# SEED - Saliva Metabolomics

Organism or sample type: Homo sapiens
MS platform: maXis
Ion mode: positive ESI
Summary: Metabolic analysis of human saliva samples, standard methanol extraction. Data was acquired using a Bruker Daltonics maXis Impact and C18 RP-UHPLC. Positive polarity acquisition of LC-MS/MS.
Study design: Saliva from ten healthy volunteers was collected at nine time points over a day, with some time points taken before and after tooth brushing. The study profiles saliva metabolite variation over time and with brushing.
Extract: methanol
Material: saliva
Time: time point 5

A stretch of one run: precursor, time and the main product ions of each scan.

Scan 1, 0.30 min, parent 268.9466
strong (>30%): 110.0713 169.0357
medium (5-30%): 84.0815 126.0300 136.0755 141.0405 152.0093 170.0378
weak (<5%): 83.0601 93.0440

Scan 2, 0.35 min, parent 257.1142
strong (>30%): 110.0714 124.0686 136.0756
medium (5-30%): 82.0533 83.0605 91.0542 93.0450 119.0491 120.0557 123.0454 138.0670 147.0447 165.0547 202.1091
weak (<5%): 84.0810 95.0577 111.0736 122.0712 137.0797 177.0767

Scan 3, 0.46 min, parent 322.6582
strong (>30%): 110.0714
medium (5-30%): 83.0606 84.0805 93.0453 111.0736 112.0857 120.0805 129.1021 136.0764 167.0925 176.0817 176.1191 194.0923 225.0953 231.1247 239.1131
weak (<5%): 95.0604 119.0497 136.9296 152.0840 197.1059 207.0863

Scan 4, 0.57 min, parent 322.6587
strong (>30%): 110.0714
medium (5-30%): 83.0598 84.0813 91.0542 93.0454 111.0769 121.0403 129.1016 136.0761 152.0833 176.0825 176.1190 179.0915 225.0986 231.1230
weak (<5%): 70.0656 165.0543 232.1373 239.1163 275.1260 277.1411

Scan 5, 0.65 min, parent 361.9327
strong (>30%): 110.0712
medium (5-30%): 93.0442 111.0748 112.0880 120.0809 129.1027 136.0772 152.0822 166.0613 175.1167 176.1157 179.0901 193.0977 194.0912 197.1012 198.0862 217.0818 225.0987 231.1249 277.1420
weak (<5%): 83.0606 84.0812 167.0892 169.1069 183.1168 195.0908 208.0706 221.1026

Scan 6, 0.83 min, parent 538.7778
strong (>30%): 127.0866 155.0814 244.1296
medium (5-30%): 70.0659 126.0554 128.0902 129.1025 147.0763 156.0857 195.1130 198.1239 209.0916 226.1193 227.1187 252.1347 283.1405 323.1698 340.1628 372.2235 392.1573 409.1821 413.2160 413.7161 437.1754 437.2172 461.7405 462.2418 538.7781

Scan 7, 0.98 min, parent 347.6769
strong (>30%): 110.0713
medium (5-30%): 83.0605 84.0810 93.0457 111.0733 129.1031 136.0759 175.1182 176.1183 225.0955 231.1234 239.1166
weak (<5%): 152.0800 202.1082

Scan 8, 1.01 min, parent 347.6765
strong (>30%): 110.0717
medium (5-30%): 83.0605 93.0447 111.0729 136.0762 176.0823 176.1183 194.0944 197.1048 225.0990 231.1232
weak (<5%): 112.0862 129.1007 152.0799 207.0873

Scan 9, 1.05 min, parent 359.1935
strong (>30%): 110.0714
medium (5-30%): 83.0603 84.0807 93.0452 111.0740 112.0887 120.0817 122.0723 129.1017 136.0767 147.0769 167.0912 176.1192 185.1042 194.0927 195.1121 213.1220 224.1145 231.1242 239.1164 254.1625
weak (<5%): 98.0609 116.0706 127.0901 167.1183 194.1304 195.0906 225.1011

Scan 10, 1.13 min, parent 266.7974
strong (>30%): 110.0717
medium (5-30%): 70.0649 83.0622 84.0462 91.0571 112.9949 120.0834 129.1012 131.0018 136.0761 138.0631 149.0124 154.9415 176.0860 181.0966 225.0942 231.1244 253.0953
weak (<5%): 112.0887 175.1198 194.0908

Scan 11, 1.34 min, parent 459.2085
strong (>30%): 127.0863 155.0805 244.1297
medium (5-30%): 70.0654 110.0709 128.0899 147.0767 156.0855 157.0974 185.0908 198.1250 226.1152 227.1038 266.1093 269.1586 382.1750 395.1691 405.1841 410.1679 430.6979 431.1964
weak (<5%): 115.0855 130.0499 245.1282 267.1090 353.1465 418.1953 433.1860

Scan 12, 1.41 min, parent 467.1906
strong (>30%): 70.0656 127.0876 155.0808 288.1172 323.1243 332.1334 388.1541 403.1608 403.6614 444.6790 445.1803 458.6774 459.1766 467.1925
medium (5-30%): 233.0924 314.1112 322.1170 379.1504 380.1518 388.6567 394.1535 394.6562 421.1618 429.6776 436.1717 443.6712 449.6702 459.6794

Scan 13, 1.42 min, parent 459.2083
strong (>30%): 127.0867 155.0813
medium (5-30%): 70.0656 128.0894 130.0497 147.0763 226.1194 244.1294 252.1363 266.1110 331.1632 353.1418 382.1700 395.1646 405.1864 410.1652
weak (<5%): 110.0715 115.0872 156.0839 245.1325 283.1382 305.1215 323.1331 380.1909 431.1986 451.1909

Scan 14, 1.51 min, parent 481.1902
strong (>30%): 288.0919 466.1847 466.6880 481.1895
medium (5-30%): 110.0703 120.0813 127.0850 129.1033 155.0829 169.0593 191.0421 212.1178 231.1234 289.1076 345.1131 370.1498 374.1816 427.1619 429.1844 441.1793 463.1719 463.6795 467.1855 473.1691 475.1537 476.2159 478.1833 478.6841

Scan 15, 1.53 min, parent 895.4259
strong (>30%): 895.4260
medium (5-30%): 155.0818 244.1284 380.1937 565.2724 634.2945 635.2880 652.3050 653.3100 741.3523
weak (<5%): 127.0869 252.1349 269.1619 323.1714 331.1596 437.2122 454.2441 498.2310 508.2530 516.2408 541.2742 548.2463 566.2747 636.2894 742.3569 838.3986 877.4178 878.4068

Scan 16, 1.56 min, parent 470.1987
strong (>30%): 127.0863 155.0813 288.1176 332.1336 403.1588 444.6807 445.1822 458.6768 459.1784 467.1903 467.6905 470.1967
medium (5-30%): 70.0648 224.0872 289.1210 303.1148 323.1200 379.1535 380.1577 388.1572 394.1583 403.6605 406.1687 429.6770 435.6768 445.6835 459.6847 461.6847

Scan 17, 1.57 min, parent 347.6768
strong (>30%): 110.0712
medium (5-30%): 83.0604 84.0811 93.0450 111.0739 129.1019 136.0771 155.0889 176.1193 225.0992 231.1264
weak (<5%): 194.0934 197.1013 208.0735 314.1901

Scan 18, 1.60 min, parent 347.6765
strong (>30%): 110.0712
medium (5-30%): 83.0603 84.0813 129.1014 176.0807 176.1181 197.1033 225.0975 231.1270 239.1129 277.1414
weak (<5%): 93.0426 115.0855 136.0781 152.0822 194.0909 207.0857 208.0705

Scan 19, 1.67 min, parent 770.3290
strong (>30%): 159.0763 187.1082 240.1346 302.1343 373.1724 463.2263 591.2837 720.3246 770.3295
medium (5-30%): 72.0809 131.0816 159.1135 175.1194 212.1404 215.1019 242.0777 258.1433 262.1514 349.1824 406.2023 442.1950 460.2036 592.2858 691.2938 691.7974 721.3303 761.3240 761.8196

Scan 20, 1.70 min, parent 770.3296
strong (>30%): 159.0757 240.1342 302.1378 373.1722 463.2241 591.2850 720.3244 770.3293
medium (5-30%): 72.0809 131.0811 159.1125 175.1176 187.1077 203.0660 212.1414 215.1015 241.1368 303.1352 343.1260 406.2025 574.2595 641.7584 691.2859 691.7941 721.3276 761.3199 761.8217 762.3292

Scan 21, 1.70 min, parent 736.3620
strong (>30%): 736.3594
medium (5-30%): 110.0707 197.1032 214.1297 257.1255 258.1101 412.1958 496.2631 526.2363 585.3007 585.7972 599.2985 599.7984 600.3014 607.8094 608.3133 663.3268 663.8262 727.8470 728.3531
weak (<5%): 101.0718 155.0901 241.0841 275.1336 380.1661 439.2415 469.2143 576.7898

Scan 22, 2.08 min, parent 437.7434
strong (>30%): 127.0873 129.1026 155.0811 244.1294 283.1774 380.2296
medium (5-30%): 70.0658 71.0696 98.0611 110.0744 126.0553 128.0912 130.0513 147.0757 156.0823 172.1091 186.1245 187.1245 195.1136 227.1014 245.1337 252.1336 284.1790 312.1814 312.6856 349.1857 372.2242 381.2316

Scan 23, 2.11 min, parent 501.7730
strong (>30%): 127.0869 155.0817 226.1200 244.1291 341.1811
medium (5-30%): 70.0666 84.0444 98.0605 110.0707 126.0558 128.0908 129.1031 147.0755 167.1177 186.1227 195.1115 198.1232 227.1081 245.1328 252.1372 283.1415 296.1753 324.1644 376.2081 411.2332 424.7322 429.2455 479.2717

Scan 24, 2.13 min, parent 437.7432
strong (>30%): 70.0657 127.0869 129.1022 155.0817 186.1236 244.1292 283.1773 380.2293
medium (5-30%): 98.0609 126.0556 128.0901 147.0757 156.0847 167.1185 195.1125 245.1331 252.1351 284.1805 312.1796 381.2324
weak (<5%): 227.1045 372.2260

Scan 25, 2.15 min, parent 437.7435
strong (>30%): 70.0655 127.0869 129.1024 155.0817 186.1241 244.1297 283.1768 380.2300
medium (5-30%): 98.0603 126.0553 128.0905 147.0765 156.0847 167.1183 195.1131 227.1046 245.1319 252.1347 284.1794 372.2263 381.2339
weak (<5%): 130.0507 172.1088 187.1269 293.1612 312.1797

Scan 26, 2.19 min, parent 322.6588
strong (>30%): 110.0718
medium (5-30%): 83.0600 84.0808 93.0450 112.0878 120.0580 120.0814 129.1031 136.0766 148.0867 155.0907 176.0818 176.1168 194.0898 197.1022 202.1111 225.0983 228.9785 231.1226 239.1161 267.1095
weak (<5%): 107.0493 137.0804 162.1047 173.0939 179.0955 221.1445 240.1624

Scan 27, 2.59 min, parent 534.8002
strong (>30%): 127.0878 155.0829 244.1317 283.1794 380.2330
medium (5-30%): 70.0661 98.0612 126.0561 128.0910 129.1033 147.0777 156.0858 167.1191 186.1256 195.1145 252.1367 284.1827 312.1821 349.1904 360.7089 381.2355 409.2356 409.7379 457.7621 458.2639 477.2862 478.2888 526.3027

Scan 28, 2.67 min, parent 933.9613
strong (>30%): 155.0811 244.1286 933.9608
medium (5-30%): 127.0864 147.0763 252.1338 331.1612 812.4006 856.9229 857.4255 857.9288
weak (<5%): 70.0657 156.0837 227.1030 245.1312 323.1693 332.1635 747.3865 768.8849 803.8955 804.3956 812.9030 813.4026 838.4047 858.4246 925.4480 925.9500 926.4496

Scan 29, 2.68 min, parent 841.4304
strong (>30%): 244.1288 841.4296
medium (5-30%): 110.0709 129.1018 147.0760 214.1296 245.1325 283.1764 380.2291 477.2817 504.2463 504.5797 506.2832 536.9302 574.3323 585.2971 607.8116 623.3492 663.3253 720.3995 727.3529 727.8560 755.8625 756.3679 756.8689 804.3892 804.8901 817.4564

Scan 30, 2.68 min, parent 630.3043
strong (>30%): 70.0653 244.1289 283.1758 380.2288 496.2617 504.2452 526.2971 623.3492 624.3520
medium (5-30%): 110.0711 126.0546 127.0864 129.1018 147.0762 155.0815 186.1232 195.1127 197.1033 214.1297 297.1609 345.6873 409.7177 477.2810 497.2644 504.5790 585.2986 599.2958 607.8094

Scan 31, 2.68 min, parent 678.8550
strong (>30%): 127.0863 155.0812
medium (5-30%): 70.0651 98.0604 126.0545 129.1016 156.0842 167.1173 186.1232 195.1113 198.1241 226.1179 244.1291 252.1339 266.1131 283.1396 283.1760 349.1865 380.1963 380.2279 477.2790 625.6622 625.9991 662.3590
weak (<5%): 115.0863 147.0765 323.1707 582.3022

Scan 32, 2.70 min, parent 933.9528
strong (>30%): 127.0851 155.0797 244.1263 933.9512
medium (5-30%): 245.1287 252.1317 331.1577 747.3792 812.3926 856.9120 857.4156 857.9155
weak (<5%): 70.0647 147.0756 156.0835 185.0907 226.1151 332.1609 516.2405 671.2227 748.3839 768.8761 769.3729 812.8975 838.3938 858.4182 925.4464 925.9342

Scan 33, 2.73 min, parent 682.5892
strong (>30%): 127.0835 155.0775 244.1234 252.1279 380.2195
medium (5-30%): 70.0640 98.0582 126.0522 129.0985 147.0727 156.0808 157.0928 167.1137 185.0874 186.1191 195.1080 224.1338 226.1134 283.1339 283.1696 349.1800 381.2217 477.2671 565.2916 597.3052 629.3220 629.6583 629.9915

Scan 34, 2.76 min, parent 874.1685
strong (>30%): 755.8401 874.1685
medium (5-30%): 126.0507 155.0768 195.1064 214.1226 226.1104 283.1310 283.1665 380.2165 467.2335 477.2661 504.2293 504.5635 536.5778 585.2775 599.2760 607.7893 608.2927 608.7943 663.3041 663.8051 727.3313 756.3428 756.8438 804.3638 804.8668 836.4093

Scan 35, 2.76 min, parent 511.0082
strong (>30%): 120.0766 155.0762 157.0556 166.0802 175.0654 277.1080
medium (5-30%): 70.0631 84.0415 110.0676 115.0463 126.0506 127.0821 129.0978 185.0495 195.1060 199.0637 202.0743 203.0581 226.1105 231.1064 244.1210 252.1264 276.1236 283.1660 299.0885 349.1745 380.2152 428.1236

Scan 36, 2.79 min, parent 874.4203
strong (>30%): 244.1209
medium (5-30%): 147.0713 226.1113 245.1237 331.1498 380.2158 504.2302 504.5641 536.5801 608.2936 663.3029 727.3314 755.8412 756.3411 756.8436 874.4188
weak (<5%): 155.0767 227.0954 477.2648 536.9131 585.2794 599.2787 607.7900 663.8046 727.8322 804.3646 804.8661 871.4100

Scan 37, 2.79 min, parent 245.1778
strong (>30%): 86.0937 197.0963 232.1322
medium (5-30%): 70.0629 95.0572 103.0509 110.0680 112.0842 115.0831 116.0657 120.0768 124.0834 127.0828 136.0719 138.0514 140.0765 152.0758 155.0775 158.0875 166.0800 169.1010 172.1047 173.0862 175.1133 198.0815 214.1218 215.1069
weak (<5%): 98.0565

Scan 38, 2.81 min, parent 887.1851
strong (>30%): 127.0845 129.0999 155.0786 226.1147 244.1252 283.1350 380.2221
medium (5-30%): 70.0638 115.0842 126.0522 147.0730 195.1091 198.1187 243.1054 252.1310 266.1085 283.1716 331.1568 340.1548 380.1892 451.1865 477.2722 755.8499 756.3514 884.4236 885.1815 885.4290 887.1893

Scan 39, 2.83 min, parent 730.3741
strong (>30%): 127.0859 155.0806 244.1279
medium (5-30%): 70.0651 98.0597 110.0709 126.0544 129.1021 130.0492 147.0756 157.0962 167.1168 185.0906 186.1234 195.1118 226.1177 227.1029 245.1308 252.1334 283.1389 283.1750 331.1591 349.1853 380.2264 477.2775 496.2594 504.2428 504.5765

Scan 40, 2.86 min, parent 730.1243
strong (>30%): 127.0860 155.0808 244.1281
medium (5-30%): 70.0652 98.0598 126.0544 129.1016 130.0490 147.0761 156.0827 157.0967 167.1173 185.0915 186.1235 195.1122 226.1174 227.1021 245.1305 252.1325 266.1141 283.1396 283.1751 331.1600 349.1850 380.2278 477.2773 496.2591 504.2442

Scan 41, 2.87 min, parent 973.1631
strong (>30%): 127.0859 155.0807 244.1280 252.1334 973.1622
medium (5-30%): 70.0649 126.0549 128.0885 129.1014 147.0759 156.0834 157.0965 167.1176 185.0906 195.1122 224.1376 226.1175 245.1305 283.1376 283.1749 331.1600 349.1857 380.2255 477.2766 921.4706 921.8060 922.1396 922.4765

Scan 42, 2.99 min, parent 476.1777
strong (>30%): 84.0776 102.0506 112.0820 120.0760 129.0972 175.1115 268.0825 296.1774 360.2240 381.8519 382.1872 424.7408 427.2590
medium (5-30%): 84.0411 88.0353 111.0506 139.0444 157.0544 167.0384 233.1549 240.0876 240.1230 254.1525 314.1800 360.7227 366.8502 375.8485 425.2422

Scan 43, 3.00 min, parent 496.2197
strong (>30%): 136.0701 157.0541 202.0738
medium (5-30%): 115.0454 137.0730 167.0390 174.0803 185.0478 203.0759 233.0825 250.1080 295.1534 320.1110

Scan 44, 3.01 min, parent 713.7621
strong (>30%): 70.0623 155.0758 226.1097 615.7894 616.2892 664.7762
medium (5-30%): 84.0412 115.0809 127.0814 129.0971 141.0965 157.0899 169.0909 175.1104 195.1061 198.1134 244.1219 266.1003 283.1295 323.1570 337.1376 341.1687 354.1618 380.1740 380.2132 558.2759 616.7899 665.2789

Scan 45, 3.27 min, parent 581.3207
strong (>30%): 261.1616 279.1319 309.6874 327.2130
medium (5-30%): 70.0647 195.1106 197.1019 213.1376 214.1289 247.1649 266.1480 280.1346 295.6912 299.2190 310.1881 335.2051 358.2148 358.7161 424.2639 529.3097 544.2749
weak (<5%): 199.1413 328.2147 363.2029 432.2567 521.3158

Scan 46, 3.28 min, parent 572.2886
strong (>30%): 136.0748 250.1167
medium (5-30%): 86.0956 146.0596 182.0804 191.0806 226.1168 229.1538 233.0898 245.0754 249.1589 251.1196 261.0850 278.1111 279.1132 295.1631 391.1955 392.1997
weak (<5%): 129.1021 137.0786

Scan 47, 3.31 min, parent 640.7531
strong (>30%): 133.0601 136.0748
medium (5-30%): 86.0965 137.0790 185.0544 202.0809 213.0489 221.0913 230.0760 231.0601 248.0865 249.1590 250.1163 251.1018 277.1531 278.1123 279.0963 336.1173 365.1432 411.1484 422.1637
weak (<5%): 127.0500 145.0599 233.0909 259.1016 290.1157 391.1946 393.1378

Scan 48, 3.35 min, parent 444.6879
strong (>30%): 136.0746
medium (5-30%): 86.0965 91.0539 110.0709 119.0486 127.0496 132.1014 137.0782 145.0609 173.0904 221.0914 251.1021
weak (<5%): 87.0545 120.0803 233.0922

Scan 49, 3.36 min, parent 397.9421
strong (>30%): 110.0705 120.0797
medium (5-30%): 70.0647 111.0743 129.1020 176.1172 194.0908 202.1082 225.0985 231.1219 235.1178 239.1113 267.1062 277.1386 321.1641
weak (<5%): 84.0814 93.0436 112.0864 155.0908 240.1311 275.1201

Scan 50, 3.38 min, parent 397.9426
strong (>30%): 110.0707
medium (5-30%): 70.0650 93.0451 112.0866 120.0802 176.1176 194.0901 202.1074 225.0977 231.1221 235.1185 239.1122 267.1079 277.1382 321.1683
weak (<5%): 83.0613 111.0742 129.1017 176.0822

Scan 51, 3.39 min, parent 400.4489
strong (>30%): 110.0708
medium (5-30%): 70.0653 83.0607 120.0796 176.1179 194.0905 225.0962 231.1219 235.1185 239.1122 267.1073 277.1384 321.1649
weak (<5%): 111.0738 112.0854 129.1010 155.0922 247.1272 275.1226 395.2034
